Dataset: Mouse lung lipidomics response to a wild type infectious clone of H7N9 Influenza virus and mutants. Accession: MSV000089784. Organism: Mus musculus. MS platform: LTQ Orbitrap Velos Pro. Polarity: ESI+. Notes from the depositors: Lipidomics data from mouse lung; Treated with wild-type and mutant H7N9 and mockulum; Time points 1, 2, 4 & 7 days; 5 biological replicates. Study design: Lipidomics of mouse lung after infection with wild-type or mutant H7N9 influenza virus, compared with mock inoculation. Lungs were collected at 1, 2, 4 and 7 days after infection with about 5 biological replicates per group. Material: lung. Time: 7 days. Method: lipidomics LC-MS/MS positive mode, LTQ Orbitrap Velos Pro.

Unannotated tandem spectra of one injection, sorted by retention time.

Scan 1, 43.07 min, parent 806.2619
strong (>30%): 281.0381 355.0921 371.0792 373.0920 429.1344 431.1585 447.1165 503.0572 504.1561 505.1597 742.6952 743.3455
medium (5-30%): 207.0804 223.0976 267.0294 282.0833 283.1163 297.0826 298.1384 299.1040 341.0514 342.0832 343.1417 356.1801 357.1275 372.0538 388.9908 391.1274 430.0870 445.1570 446.1496 519.1431 520.1085 521.1484 727.1147
weak (<5%): 224.0918

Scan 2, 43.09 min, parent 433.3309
strong (>30%): 98.9843
medium (5-30%): 149.0232 208.9529 210.9499 345.0126 361.0254 363.0237
weak (<5%): 151.0415

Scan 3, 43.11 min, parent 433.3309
strong (>30%): 127.0692 141.0804 275.0909 289.1670 320.9034 322.8877
medium (5-30%): 85.1101 99.0717 148.9769 211.0519 293.1254 307.2865 318.9750 343.1087 344.0854 345.0080 414.5022 415.3530 416.3534
weak (<5%): 166.9929 208.9860

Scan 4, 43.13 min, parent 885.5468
strong (>30%): 625.5951 700.6539
medium (5-30%): 283.0419 284.1024 603.7064 624.6106 798.7170 800.7715 825.5902 867.6608
weak (<5%): 339.3044 626.6644 699.6389

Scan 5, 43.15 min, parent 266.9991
strong (>30%): 211.0983 231.0617 249.2221
medium (5-30%): 123.0495 151.1202 154.9795 169.0813 193.0695 203.2120 207.0080 209.1651 221.2565 225.0197 239.1254 248.2900 250.2778
weak (<5%): 109.1067 183.1185 224.2364

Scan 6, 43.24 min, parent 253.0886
strong (>30%): 194.9991 211.0295 235.2010
medium (5-30%): 139.0928 151.1275 189.1381 193.0370 196.9497 207.2377 225.2237 236.2656
weak (<5%): 133.0832

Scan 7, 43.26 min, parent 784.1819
strong (>30%): 599.5270
medium (5-30%): 184.0095 642.5815 643.6204 724.5371 766.5807
weak (<5%): 765.4965

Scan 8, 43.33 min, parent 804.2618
strong (>30%): 281.0722 355.0921 371.1026 429.1052 445.2081 503.2198 741.2194
medium (5-30%): 223.0168 266.9857 297.1228 341.0136 389.1716 519.1570 740.3894
weak (<5%): 207.0270

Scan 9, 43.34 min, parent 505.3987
strong (>30%): 281.0755 283.1232 460.4801
medium (5-30%): 189.1274 221.0555 223.0718 282.1048 342.1088 343.1770 417.1414 418.1758 424.3434 442.3879 445.3909 459.5347 470.0843 486.6678 487.5170 488.2693 489.1421
weak (<5%): 340.8649 401.2409 416.1796 441.4148 461.4816 473.2141

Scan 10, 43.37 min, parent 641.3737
strong (>30%): 194.9538
medium (5-30%): 341.3346 456.4680 578.6235 595.4151 623.7152 624.6653
weak (<5%): 622.8632

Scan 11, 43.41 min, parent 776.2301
strong (>30%): 371.0986 503.1829 741.1830
medium (5-30%): 281.0427 297.0570 355.0670 429.1241 445.1226 519.1683 740.4515
weak (<5%): 389.1611

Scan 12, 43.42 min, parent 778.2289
strong (>30%): 743.1697
medium (5-30%): 184.0123 281.0404 283.1308 355.1399 357.1840 371.1250 372.0518 373.1509 429.1152 431.1432 445.1488 446.1797 447.1616 503.1528 504.1786 505.1656 521.2134 742.1462
weak (<5%): 297.0375 430.1492

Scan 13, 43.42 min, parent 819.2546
strong (>30%): 195.0024 198.9737 602.5209
medium (5-30%): 95.0860 184.0730 339.2850 441.2396 601.5193 625.5242 647.4995
weak (<5%): 176.9935 194.9658 447.3427 504.3002 575.5051

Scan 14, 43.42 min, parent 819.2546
strong (>30%): 601.5718 602.5828 647.5425
medium (5-30%): 575.5858 625.5978
weak (<5%): 634.6284

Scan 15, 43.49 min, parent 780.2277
strong (>30%): 184.0730
medium (5-30%): 185.0766

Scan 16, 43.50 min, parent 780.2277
strong (>30%): 184.0028 745.1031
medium (5-30%): 185.0244 283.0618 357.0880 359.1194 372.3591 373.0942 374.0891 375.1116 431.1806 432.1651 433.1406 505.1332 506.2157 507.1693 563.5099 639.5895 721.5927 735.5089 743.8643 762.6827
weak (<5%): 281.0359 355.0658 447.1990 504.2184 522.1873 523.2143 638.5930

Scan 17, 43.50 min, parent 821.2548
strong (>30%): 184.0728 195.0024 222.0133
medium (5-30%): 120.9662 339.2914 340.2896 447.3453 621.4775 622.4908 648.5018
weak (<5%): 313.2734 433.2309

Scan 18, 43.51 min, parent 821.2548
strong (>30%): 221.9128 339.2323 603.5624 648.5259
medium (5-30%): 194.9883 340.2750 433.3386 483.3648 575.4949 576.5197 577.5905 601.6323 602.5344 604.5428 621.5773 622.5312 626.7748 647.5721 649.5065 719.5344 720.5640 761.5502 802.5797 803.5973
weak (<5%): 184.0293 599.6207

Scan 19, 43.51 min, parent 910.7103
strong (>30%): 283.0188
medium (5-30%): 125.8335 148.9542 171.8079 184.0724 209.9069 214.1310 239.0468 253.8981 284.0225 285.0233 286.0217 290.1847 329.8178 342.3532 342.3917 447.3353 628.5328 791.4706 812.0922 823.5441 848.2955 903.5492

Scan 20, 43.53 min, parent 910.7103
strong (>30%): 282.9860 649.6322 650.5623 791.6237 823.6555 892.6870
medium (5-30%): 283.7835 284.7395 286.1547 431.1712 446.3535 579.3535 603.9915 615.5770 621.4285 627.9996 628.6487 648.6344 651.6885 691.4998 725.6835 789.5961 792.6576 794.6749 800.7148 816.6062 824.6263 826.5591 829.9742 837.5950 850.4340 852.6331 854.1556 865.8606 875.9038 893.6700

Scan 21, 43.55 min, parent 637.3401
strong (>30%): 367.2029 431.1740 637.3407
medium (5-30%): 161.0360 225.0670 243.0178 255.0776 281.1299 311.1404 337.0239 337.1923 375.1116 385.2132 393.0857 525.1768 581.2380
weak (<5%): 147.1168 293.1295 319.0493

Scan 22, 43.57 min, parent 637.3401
strong (>30%): 375.1112 431.1956
medium (5-30%): 285.1086 297.1040 353.1786 367.2010 432.1376 581.2994
weak (<5%): 229.1269 337.1700 385.1958

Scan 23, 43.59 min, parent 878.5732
strong (>30%): 791.5554
medium (5-30%): 671.6785 693.5345 700.2184 773.8866 790.5486 792.7012 793.5334 798.9524 818.6626 820.6378 828.7634 833.5781 842.7078 860.6428 861.6158
weak (<5%): 507.2488 817.6774

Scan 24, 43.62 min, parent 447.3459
strong (>30%): 141.0730 289.0894
medium (5-30%): 99.1092 148.9977 307.1684

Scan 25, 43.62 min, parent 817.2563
strong (>30%): 184.0728 198.9737
medium (5-30%): 216.9844 513.2617 535.2395
weak (<5%): 185.0762 195.0022 327.2280

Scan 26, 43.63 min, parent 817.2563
strong (>30%): 198.8801 535.3666 599.5361 600.5790 631.6424 632.6083 645.5815
medium (5-30%): 184.0128 219.1861 309.1076 325.2137 327.2498 355.1168 371.1010 463.3003 513.3749 514.4028 524.4271 537.2995 550.0182 576.9154 624.6455 630.6464 641.6505 654.3486 663.4325 697.7919 742.7662 743.6376 757.5461 758.6079 759.4471 785.7465 798.8636 799.6318 800.4335

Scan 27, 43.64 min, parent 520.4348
strong (>30%): 457.3069 475.3354 502.4548 503.3629
medium (5-30%): 121.1569 123.0422 269.2269 281.1278 288.1624 299.1405 302.9641 307.2461 317.2757 342.3849 347.3040 365.9490 367.3415 380.3589 389.2768 416.1486 419.2649 430.1958 431.3766 439.2744 443.2347 445.3353 447.3038 460.3575 461.7345 474.4264 484.4400 485.3987 501.5006 504.2572 505.9305 512.0557

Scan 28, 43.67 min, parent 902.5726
strong (>30%): 198.9739 817.4953
medium (5-30%): 286.9915 463.2043 815.4572
weak (<5%): 245.0629 314.8453 320.9807 485.2117

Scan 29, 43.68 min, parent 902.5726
strong (>30%): 817.5637
medium (5-30%): 287.0417 455.5113 469.4403 603.5331 717.6223 815.5112 816.5040 818.5614 842.5594 844.0071 844.7659 884.6589
weak (<5%): 456.3603 820.7678

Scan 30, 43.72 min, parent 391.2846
strong (>30%): 113.0881 148.9891 279.1326
medium (5-30%): 166.9970 261.0268 373.2854
